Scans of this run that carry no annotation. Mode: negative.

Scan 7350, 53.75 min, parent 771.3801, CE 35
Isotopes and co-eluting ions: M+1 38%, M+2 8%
727.4789 100

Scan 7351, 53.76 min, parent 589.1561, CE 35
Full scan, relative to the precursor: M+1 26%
253.0286 100
254.1365 94
255.1662 67
267.1415 3
269.2430 3
295.0808 17
296.1171 9
296.9755 16
429.3794 3
457.9697 3
459.0374 9
547.2392 3
548.3568 4
549.1412 29

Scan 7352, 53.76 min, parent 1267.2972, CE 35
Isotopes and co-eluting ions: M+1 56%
651.9188 24
662.3494 17
679.3581 43
697.6492 18
1175.4216 37
1189.3960 18
1203.4238 35
1217.6060 29
1218.4066 52
1223.5496 81
1231.0446 100
1232.3843 92
1238.0781 24
1249.4106 35

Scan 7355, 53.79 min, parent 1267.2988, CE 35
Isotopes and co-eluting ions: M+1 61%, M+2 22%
563.3134 28
611.5801 18
953.7388 20
1017.4860 62
1088.4336 34
1141.6305 16
1156.5061 32
1190.6694 15
1191.2776 36
1223.6808 68
1231.7979 100
1235.4948 22
1238.2253 29
1249.4261 73

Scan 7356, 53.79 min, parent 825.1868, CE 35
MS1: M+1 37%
739.4614 2
781.0477 100
803.0903 2
806.5214 2
807.4259 4

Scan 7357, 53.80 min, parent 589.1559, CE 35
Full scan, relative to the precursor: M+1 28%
237.0306 3
253.0616 100
254.1053 73
255.1356 60
266.9673 5
295.1274 19
296.2466 13
297.1497 12
459.0798 7
545.1944 3
547.1701 7
548.5208 3
549.2289 25

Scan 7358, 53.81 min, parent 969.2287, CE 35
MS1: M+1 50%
493.1147 47
551.7886 19
631.6009 100
632.6606 64
648.0014 20
763.3359 17
793.4551 91
806.2569 17
825.6026 25
872.5102 20
882.0952 29
898.3199 17
926.4317 19
951.3450 49

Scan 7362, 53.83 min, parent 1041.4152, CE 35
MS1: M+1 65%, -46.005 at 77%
493.2690 20
545.3352 40
546.2705 45
565.2899 35
589.0956 51
609.1417 18
820.8379 20
842.5808 28
879.4688 19
932.5571 20
965.0734 36
997.1927 100
1009.0833 17
1010.3810 66

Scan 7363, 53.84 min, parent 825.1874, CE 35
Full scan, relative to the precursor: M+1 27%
735.1098 2
739.2181 4
780.5999 7
781.2307 100
806.2477 3
807.4821 2

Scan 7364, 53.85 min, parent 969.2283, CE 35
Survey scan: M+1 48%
421.0958 13
559.2532 24
631.2551 100
632.1292 16
759.1702 26
849.3173 13
909.2015 16
925.6376 44
926.3490 13
936.7054 15
937.4175 34
940.4484 13
947.8103 16
951.5294 18

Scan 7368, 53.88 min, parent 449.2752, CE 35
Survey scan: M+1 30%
269.2065 34
287.2465 100
431.2906 60

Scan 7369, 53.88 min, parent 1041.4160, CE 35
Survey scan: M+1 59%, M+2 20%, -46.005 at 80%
563.3820 38
564.2043 33
574.7802 33
714.1359 31
715.3871 24
733.2369 26
864.6869 38
865.3832 29
879.0809 43
907.2433 24
921.2622 23
961.7791 34
997.4866 100
1023.4296 78

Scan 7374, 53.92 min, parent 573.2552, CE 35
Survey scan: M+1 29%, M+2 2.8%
174.9396 8
399.2152 8
471.4199 8
484.9184 5
487.2864 5
513.2950 15
527.3417 9
528.3466 9
529.1942 100
531.5623 5
537.3701 19
545.1936 5
554.3121 6
555.2222 31

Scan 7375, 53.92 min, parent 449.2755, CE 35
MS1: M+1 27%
269.2929 28
287.2969 100
431.2895 54

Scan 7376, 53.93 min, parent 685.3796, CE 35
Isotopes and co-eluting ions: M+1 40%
477.4312 12
505.4434 4
521.4935 2
523.3242 100
641.0052 2
667.5192 2

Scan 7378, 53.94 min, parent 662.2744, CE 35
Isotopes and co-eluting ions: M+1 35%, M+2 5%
210.0242 5
254.1244 20
272.1171 100
306.1690 3
389.2388 52
533.0984 4
616.1326 4
617.3022 5
618.1894 7
629.5643 3
630.2556 4
643.9816 10

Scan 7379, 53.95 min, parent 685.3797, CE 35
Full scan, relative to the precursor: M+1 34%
477.3994 12
505.2952 4
521.3243 2
523.3183 100
667.3509 3

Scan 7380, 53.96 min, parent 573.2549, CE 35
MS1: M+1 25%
337.1005 2
397.2814 4
417.0140 2
455.2423 4
473.2316 3
485.2441 3
487.1512 5
513.2433 5
527.3277 9
529.0921 100
537.2744 13
546.2849 3
554.4351 3
555.3796 16

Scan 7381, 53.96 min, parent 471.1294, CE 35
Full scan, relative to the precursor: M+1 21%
144.9066 2
162.9924 47
221.1408 3
307.1576 100
325.0602 17
423.2837 2
424.2320 14
425.2761 2
427.2715 56
452.2813 5

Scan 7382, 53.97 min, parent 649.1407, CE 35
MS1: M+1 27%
312.9515 15
314.2125 15
455.2466 6
473.3712 100
474.3525 30
588.4132 6
590.3067 7
605.5905 22
606.3125 11
608.2735 5
618.4278 10
628.0523 8
631.4301 27
632.2758 22

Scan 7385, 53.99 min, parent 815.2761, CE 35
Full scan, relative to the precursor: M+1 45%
343.1549 16
489.1525 3
507.1805 100
545.2476 12
549.1581 51
563.3004 6
573.1813 6
587.2098 24
591.2508 22
605.2613 5
633.1882 5
651.2844 5
771.3116 5
797.1522 4

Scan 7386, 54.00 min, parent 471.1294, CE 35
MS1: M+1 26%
145.0166 4
162.9407 50
221.1686 4
307.1170 100
325.0858 18
425.2122 4
427.1593 65
452.1762 2

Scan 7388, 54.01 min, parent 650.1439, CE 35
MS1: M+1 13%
313.2122 11
314.2104 18
456.3892 10
473.3063 100
474.3399 31
482.3765 10
587.1293 11
590.2235 14
605.5126 14
606.3045 33
608.2704 13
627.7554 11
631.2263 41
632.2943 57

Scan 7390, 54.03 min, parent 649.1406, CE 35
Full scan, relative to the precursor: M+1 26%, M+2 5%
313.0862 21
355.2527 6
473.3014 28
481.1156 5
499.1863 4
587.4031 9
588.4059 6
589.2391 13
605.1895 100
606.3286 6
607.1717 12
617.6069 4
630.3242 6
631.2823 14

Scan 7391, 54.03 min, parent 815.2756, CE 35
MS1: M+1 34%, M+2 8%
283.1349 3
343.1826 12
489.1996 4
507.2333 100
545.1110 4
549.2253 40
561.1280 3
563.1775 4
573.1313 5
587.2567 13
591.1424 14
615.3214 3
633.2029 4
651.1066 8

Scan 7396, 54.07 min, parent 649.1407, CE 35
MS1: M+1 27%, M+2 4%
313.1890 18
473.2725 22
481.1501 9
499.1838 8
587.4267 7
588.3346 8
589.2895 8
603.6451 4
604.5126 14
605.1852 100
606.2431 7
607.3058 7
630.5366 12
631.2867 15

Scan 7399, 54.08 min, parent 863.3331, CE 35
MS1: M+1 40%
257.2297 4
269.1794 37
317.1440 5
431.2411 2
545.1920 100
563.1413 49
593.4251 14
803.2311 34
827.3296 2
845.2675 49

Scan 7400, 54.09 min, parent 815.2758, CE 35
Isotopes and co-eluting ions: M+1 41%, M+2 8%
343.1485 17
507.2012 100
508.2802 78
549.2393 52
550.1971 38
587.1777 5
588.2890 8
591.3218 13
592.3865 12
615.2919 7
633.1801 5
634.1800 9
651.1520 6
652.2994 7

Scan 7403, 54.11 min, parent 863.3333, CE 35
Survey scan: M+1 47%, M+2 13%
257.2566 2
269.0472 41
317.3100 6
545.1906 100
563.2741 52
593.3020 13
743.3453 2
803.2224 39
819.0693 2
827.1620 2
845.2947 48

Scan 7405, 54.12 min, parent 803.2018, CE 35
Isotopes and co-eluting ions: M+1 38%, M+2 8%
269.1318 2
545.1174 3
563.2977 3
587.2348 35
605.1185 15
659.3482 8
701.2046 3
729.2068 3
741.1345 4
759.1755 100
761.3921 6
771.0330 3
785.1630 3

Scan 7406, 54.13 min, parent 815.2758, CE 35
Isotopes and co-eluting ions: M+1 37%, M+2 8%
343.2435 17
507.2056 100
508.1990 78
545.1598 6
549.2120 45
550.2006 47
574.1888 6
587.2335 8
591.0840 11
592.2981 14
633.2574 7
634.3857 6
651.1376 9
652.3177 8

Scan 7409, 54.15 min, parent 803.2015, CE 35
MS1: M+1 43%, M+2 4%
269.2564 2
545.2161 6
562.9942 4
587.2438 40
605.2346 26
627.3903 5
659.2720 15
705.3295 2
735.8921 3
743.3049 4
758.5706 14
759.1846 100
784.7729 3
785.6179 2

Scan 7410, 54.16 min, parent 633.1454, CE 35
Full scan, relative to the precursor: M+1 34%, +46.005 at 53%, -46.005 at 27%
299.1101 27
469.3773 36
470.2390 42
471.2590 100
487.1578 19
545.2586 91
569.4688 17
571.2677 22
588.8084 36
589.4091 70
597.1933 20
610.7013 33
614.2744 42
615.2762 77

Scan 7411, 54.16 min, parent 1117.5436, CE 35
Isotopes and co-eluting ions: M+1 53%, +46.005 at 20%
523.4221 13
595.3038 2
731.3625 2
937.3851 7
955.4280 100
1099.4935 5

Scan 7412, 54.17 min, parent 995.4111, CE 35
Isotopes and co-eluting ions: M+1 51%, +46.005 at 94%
431.1919 3
449.3915 6
545.1433 100
563.0726 76

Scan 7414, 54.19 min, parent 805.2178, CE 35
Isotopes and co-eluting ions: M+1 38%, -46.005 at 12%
545.1378 2
587.2391 4
588.3203 4
605.2418 2
606.2249 4
660.0975 2
745.2051 3
761.0833 100
787.3302 4

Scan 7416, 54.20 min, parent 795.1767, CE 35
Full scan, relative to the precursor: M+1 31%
475.4496 2
651.4061 6
708.3795 3
709.3776 4
751.0862 100

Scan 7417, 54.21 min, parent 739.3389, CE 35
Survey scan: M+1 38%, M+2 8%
545.2538 3
695.3690 100

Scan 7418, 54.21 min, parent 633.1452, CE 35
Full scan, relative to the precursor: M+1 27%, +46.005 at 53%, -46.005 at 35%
469.3613 17
470.2140 26
471.1937 32
489.2565 9
545.2949 100
571.4527 10
573.3653 6
588.3885 5
589.2858 27
591.2186 6
601.3167 5
610.8953 24
614.1314 8
615.1762 29

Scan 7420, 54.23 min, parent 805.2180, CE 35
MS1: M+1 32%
588.1353 2
761.1845 100

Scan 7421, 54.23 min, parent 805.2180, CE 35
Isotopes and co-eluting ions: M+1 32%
269.1040 2
587.2186 6
588.3181 2
605.2424 3
743.4516 2
744.7439 3
746.4109 3
761.3422 60
762.1949 100
764.0428 2
783.8062 2
787.2404 4
788.3359 5

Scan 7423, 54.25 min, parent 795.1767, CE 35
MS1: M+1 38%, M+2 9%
517.4714 2
651.4889 6
657.3273 3
693.3311 2
708.4031 2
709.2935 3
721.1030 2
750.3946 8
751.2172 100
776.5153 2
777.2455 2

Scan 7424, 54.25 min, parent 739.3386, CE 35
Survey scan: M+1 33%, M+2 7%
545.2601 2
695.3635 100

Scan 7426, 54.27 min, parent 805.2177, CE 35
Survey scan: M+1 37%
535.3888 5
587.0203 3
604.9486 5
629.6044 6
630.4296 8
685.3054 4
720.5216 5
734.4330 3
745.2164 4
760.2211 5
762.2067 100
769.4741 3
787.3351 4
788.0280 8

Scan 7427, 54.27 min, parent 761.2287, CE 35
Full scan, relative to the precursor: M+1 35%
269.0504 6
587.2209 100
605.1843 38

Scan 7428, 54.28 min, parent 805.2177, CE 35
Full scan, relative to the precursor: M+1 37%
603.5599 5
630.5604 3
631.4123 3
661.3870 6
745.6213 3
746.9268 6
747.6201 3
759.3547 7
761.1501 7
763.1807 100
776.1526 3
785.3166 4
788.5989 7
789.2532 22

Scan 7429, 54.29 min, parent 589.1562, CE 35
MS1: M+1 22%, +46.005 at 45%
253.1426 49
268.2184 2
269.1375 18
270.1708 12
271.1550 3
295.0394 9
472.1608 3
473.2105 2
488.2994 2
529.0650 100
545.0995 15
546.3257 17
547.1395 76
571.2521 6

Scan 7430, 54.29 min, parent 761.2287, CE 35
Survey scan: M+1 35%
269.1081 9
270.1243 3
587.1852 86
588.2027 100
605.2021 30
606.2051 39
720.2210 2

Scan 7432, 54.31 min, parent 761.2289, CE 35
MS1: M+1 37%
269.1511 6
587.1716 100
605.2070 38

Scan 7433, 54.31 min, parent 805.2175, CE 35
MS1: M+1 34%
417.1266 4
607.3483 5
630.5279 4
661.2438 10
733.7054 4
735.0798 5
759.4231 6
761.2675 8
762.3461 4
763.2584 100
775.2746 4
776.3336 4
788.5062 9
789.3245 15

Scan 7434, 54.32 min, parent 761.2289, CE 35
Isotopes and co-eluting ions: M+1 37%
269.0488 10
270.1472 3
474.2469 2
587.1996 91
588.2158 100
605.2250 35
606.1553 36
719.2039 2
720.3255 2
744.1513 2

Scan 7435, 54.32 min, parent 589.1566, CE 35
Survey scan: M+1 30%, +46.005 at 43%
253.0600 67
269.0846 26
270.0805 24
271.1725 6
283.2401 3
295.0646 9
488.3313 4
528.4669 14
529.1405 100
545.1451 18
546.3646 31
547.1809 86
570.3371 5
571.1998 6

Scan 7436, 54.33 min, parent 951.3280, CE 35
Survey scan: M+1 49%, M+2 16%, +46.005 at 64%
283.0915 3
284.1923 15
295.0732 12
298.9849 13
341.2054 4
355.1530 7
397.2950 13
401.3124 3
433.2084 100
517.2297 4
588.1713 4
731.1448 5
775.2411 6
933.2302 4

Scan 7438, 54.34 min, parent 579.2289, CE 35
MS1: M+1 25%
285.2134 9
417.2114 4
447.2648 5
497.7897 15
533.2334 8
535.2486 100
560.7401 2
561.4365 5

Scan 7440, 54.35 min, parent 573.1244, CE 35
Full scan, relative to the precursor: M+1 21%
487.3396 4
529.1555 100

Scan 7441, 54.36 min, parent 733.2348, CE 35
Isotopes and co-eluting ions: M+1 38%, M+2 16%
269.0146 29
463.2209 5
545.1741 100
563.1441 32
613.3225 2
689.2255 4
715.2637 3

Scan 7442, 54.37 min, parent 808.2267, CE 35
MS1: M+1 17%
299.1606 4
589.7596 3
614.7125 4
631.5710 4
722.2748 12
732.8254 3
753.1124 3
760.3690 7
762.1104 12
764.1760 100
776.4358 4
786.2966 6
789.2247 3
790.1481 11

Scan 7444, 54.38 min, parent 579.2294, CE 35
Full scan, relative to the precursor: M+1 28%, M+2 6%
285.1934 5
399.0411 3
497.6691 2
532.2676 3
535.2753 100
561.2762 3

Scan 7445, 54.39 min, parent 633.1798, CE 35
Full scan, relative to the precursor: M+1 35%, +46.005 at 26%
269.1297 3
545.1870 100
563.1701 5

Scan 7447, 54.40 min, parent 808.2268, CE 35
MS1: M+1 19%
417.2440 4
631.0761 4
664.5351 3
672.2328 4
688.1923 5
720.1745 6
742.2385 5
748.4515 5
753.9547 5
760.3422 8
763.6802 41
764.3505 100
789.1865 10
790.1526 11

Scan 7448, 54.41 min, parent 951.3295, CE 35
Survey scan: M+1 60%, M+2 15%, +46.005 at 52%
284.0290 6
285.0727 8
295.1072 8
299.0187 8
355.2800 21
428.2811 5
433.2022 90
434.2971 100
572.2555 4
776.0275 9
874.8798 6
892.3698 5
908.5389 9
920.1603 6

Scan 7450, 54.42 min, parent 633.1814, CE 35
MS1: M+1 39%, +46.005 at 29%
269.0800 2
545.1854 100
563.2149 5

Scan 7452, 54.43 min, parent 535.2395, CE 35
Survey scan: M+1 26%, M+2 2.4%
175.0340 28
317.2405 50
357.1612 8
413.3943 16
417.2750 23
431.3251 100
449.2244 17
473.2552 15
474.6927 15
475.3731 81
489.1850 11
491.4020 10
493.3932 46
517.2028 78

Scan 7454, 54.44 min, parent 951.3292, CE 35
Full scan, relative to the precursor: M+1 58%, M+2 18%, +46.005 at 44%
266.1697 6
283.9256 8
297.1476 6
299.3209 15
300.0141 14
355.7929 12
397.1478 30
398.2670 14
433.2726 83
434.2194 100
452.0999 6
544.8899 8
776.1767 9
908.3400 15

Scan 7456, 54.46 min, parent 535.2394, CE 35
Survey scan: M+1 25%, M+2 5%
174.9833 16
317.2760 34
391.2882 7
413.1185 11
417.2632 21
431.2900 100
449.3163 17
473.1370 7
474.3537 10
475.3536 64
489.3369 9
493.3448 33
516.6565 9
517.3174 33

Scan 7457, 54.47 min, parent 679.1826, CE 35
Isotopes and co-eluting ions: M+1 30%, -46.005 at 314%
399.1313 2
502.4639 2
503.3849 38
617.2437 2
635.0870 100
646.3274 2
656.5043 3
660.5557 3
661.3728 11

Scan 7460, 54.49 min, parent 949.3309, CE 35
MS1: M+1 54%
269.1724 16
322.7212 5
473.3079 5
545.2714 7
563.2786 7
587.2572 100
605.1771 48
679.1571 5
889.2624 45
907.2429 11
918.1114 6
919.2876 8
931.2796 55
931.9190 10

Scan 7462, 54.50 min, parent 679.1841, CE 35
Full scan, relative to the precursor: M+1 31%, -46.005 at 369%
399.2582 3
503.2375 30
605.1577 3
617.4430 3
619.0753 3
635.0974 100
647.2695 3
648.3060 3
660.1592 3
661.2915 5

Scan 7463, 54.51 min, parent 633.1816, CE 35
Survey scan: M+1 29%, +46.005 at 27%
269.0762 2
545.1906 35
546.1616 100
563.1514 2
564.2684 5

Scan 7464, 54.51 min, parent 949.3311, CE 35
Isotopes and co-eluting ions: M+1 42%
443.3913 5
527.3724 6
587.1726 100
605.2184 53
661.3376 6
679.2706 4
723.4755 5
755.3842 5
851.4091 6
873.8152 5
889.4039 46
904.8480 4
907.4180 9
931.3255 42

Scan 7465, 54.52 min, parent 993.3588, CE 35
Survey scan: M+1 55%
314.1274 12
561.6299 18
623.2607 68
703.1381 13
720.3911 13
799.2633 12
811.3158 16
812.6653 11
813.7013 12
817.4945 46
821.3005 13
933.5032 22
948.1161 11
949.2958 100

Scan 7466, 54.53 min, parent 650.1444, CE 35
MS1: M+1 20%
313.3874 37
314.2858 23
473.5186 38
517.6870 20
525.5385 29
532.1986 54
557.8144 32
590.2808 29
605.3548 33
605.9921 87
606.6004 34
614.3240 20
631.2242 64
632.3931 100

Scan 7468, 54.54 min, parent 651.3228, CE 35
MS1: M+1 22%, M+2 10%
457.3270 5
475.3053 100
589.3934 6
591.2752 7
607.1779 4
633.3408 16

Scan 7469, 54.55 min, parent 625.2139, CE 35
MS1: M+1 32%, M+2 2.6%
181.1946 5
225.0951 8
241.2014 2
285.1940 8
373.2026 5
399.1404 100
417.1178 16
579.7839 3
581.1763 57
607.3923 14

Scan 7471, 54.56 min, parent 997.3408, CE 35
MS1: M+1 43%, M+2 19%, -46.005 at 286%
312.2102 11
455.3542 12
509.2864 12
545.2021 91
546.3014 100
547.2968 58
563.2024 59
564.3973 44
565.2489 62
670.2389 12
750.6024 14
763.4450 13
797.6204 14
953.5386 20

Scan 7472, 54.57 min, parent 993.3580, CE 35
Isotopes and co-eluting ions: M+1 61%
419.2352 6
545.1317 15
617.3787 5
622.9088 18
641.5533 6
678.9930 10
757.6837 7
803.3179 11
817.3604 9
863.4652 5
902.8093 6
949.2869 100
965.9943 5
975.3925 19

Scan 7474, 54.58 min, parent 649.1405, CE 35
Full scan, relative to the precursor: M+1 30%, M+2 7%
313.1971 18
473.2509 4
519.3542 6
523.2200 3
587.4813 8
588.2343 16
589.2989 16
603.4504 12
604.5256 67
605.2193 100
606.2100 21
607.2067 13
630.3245 18
631.3517 25

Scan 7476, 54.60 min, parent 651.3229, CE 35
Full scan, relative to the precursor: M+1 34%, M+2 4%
457.3453 5
475.3417 100
589.2958 4
591.2818 7
607.3316 3
633.2693 15

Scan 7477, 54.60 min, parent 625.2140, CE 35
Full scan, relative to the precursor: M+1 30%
181.0370 4
225.1448 9
285.0970 6
373.1677 3
399.1452 100
417.2006 17
449.3592 2
580.4980 11
581.2855 38
606.5989 2
607.4045 11

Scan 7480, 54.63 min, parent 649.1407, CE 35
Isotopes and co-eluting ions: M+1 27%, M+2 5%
313.1376 12
519.4788 5
586.4161 6
587.4760 5
588.2060 14
589.2271 16
603.1575 8
604.4669 85
605.2166 100
606.1780 5
607.1578 10
613.0574 5
630.1592 14
631.2383 22

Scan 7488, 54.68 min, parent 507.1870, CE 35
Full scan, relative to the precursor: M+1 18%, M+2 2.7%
155.2044 16
163.0085 81
195.0722 6
199.1125 100
223.1043 7
241.1097 49
253.1559 17
255.1548 8
279.2555 17
283.0614 65
343.1963 86
344.4016 7
447.2691 5
460.9855 8

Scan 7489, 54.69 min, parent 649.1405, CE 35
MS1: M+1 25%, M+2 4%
312.9857 16
314.2354 26
438.4105 17
473.5806 45
487.8832 19
532.0186 95
547.3043 21
587.0165 21
589.4557 25
590.2013 23
605.2695 25
606.3561 100
631.3239 42
632.2631 72

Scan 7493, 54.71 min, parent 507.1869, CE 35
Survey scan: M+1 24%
155.0278 18
163.1069 83
181.0564 5
195.2452 4
199.1937 100
213.2448 4
223.1151 8
241.1792 43
253.0323 16
283.1377 49
295.0958 4
343.1619 85
461.1574 5
463.2748 4

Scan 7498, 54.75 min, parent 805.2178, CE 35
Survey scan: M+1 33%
538.9106 2
546.7915 2
586.9753 3
605.2964 2
655.3637 2
742.5759 2
760.5998 5
761.2535 100
773.5153 3
786.9892 5

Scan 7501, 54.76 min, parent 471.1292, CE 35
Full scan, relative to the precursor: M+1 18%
144.9495 5
163.0445 49
307.1798 100
339.3859 2
369.0974 5
427.1861 48

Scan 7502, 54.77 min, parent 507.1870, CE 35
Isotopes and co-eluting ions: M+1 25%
155.1159 14
156.1245 13
162.9796 97
164.0029 50
199.0523 100
200.1413 61
241.0923 39
242.0996 40
283.0338 29
284.1502 48
343.1145 48
344.1760 86
462.1771 10
464.2054 11

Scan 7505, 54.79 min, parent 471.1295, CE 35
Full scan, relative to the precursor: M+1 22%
145.1268 4
163.0840 62
307.0756 100
427.1840 59

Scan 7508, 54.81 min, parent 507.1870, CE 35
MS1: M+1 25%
155.0988 19
156.1449 7
163.0791 92
164.0046 27
199.0669 100
200.1396 41
241.1085 30
242.1859 21
253.0956 12
254.1217 10
283.0081 39
284.1850 24
343.1169 76
344.1837 57

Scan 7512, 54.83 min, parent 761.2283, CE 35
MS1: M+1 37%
269.0455 21
527.3595 3
545.2894 5
563.1660 4
587.1608 100
588.1774 3
605.2285 21
701.2624 37
719.2581 93

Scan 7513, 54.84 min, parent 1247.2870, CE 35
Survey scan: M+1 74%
525.0878 23
538.4926 23
796.3229 38
802.4645 52
1031.3484 37
1068.6202 32
1159.4568 73
1161.2534 87
1202.9442 100
1203.5494 72
1215.6172 25
1228.2241 30
1229.7084 30
1247.2695 72

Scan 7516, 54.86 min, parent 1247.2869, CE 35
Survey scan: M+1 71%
613.1855 5
683.2292 9
875.4482 3
885.4839 6
977.7065 6
1035.5245 5
1069.5129 9
1071.5190 6
1125.9064 4
1161.4684 5
1186.8752 9
1197.4681 5
1203.2168 100
1228.2068 8

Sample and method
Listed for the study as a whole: Petroselinum crispum, blank sample
Acquired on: LTQ-FT (Thermo Fisher Scientific)
Run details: treatment: greenhouse grown; organism: Petroselinum crispum; tissue: shoot
Title: LC-MS analysis of parsley
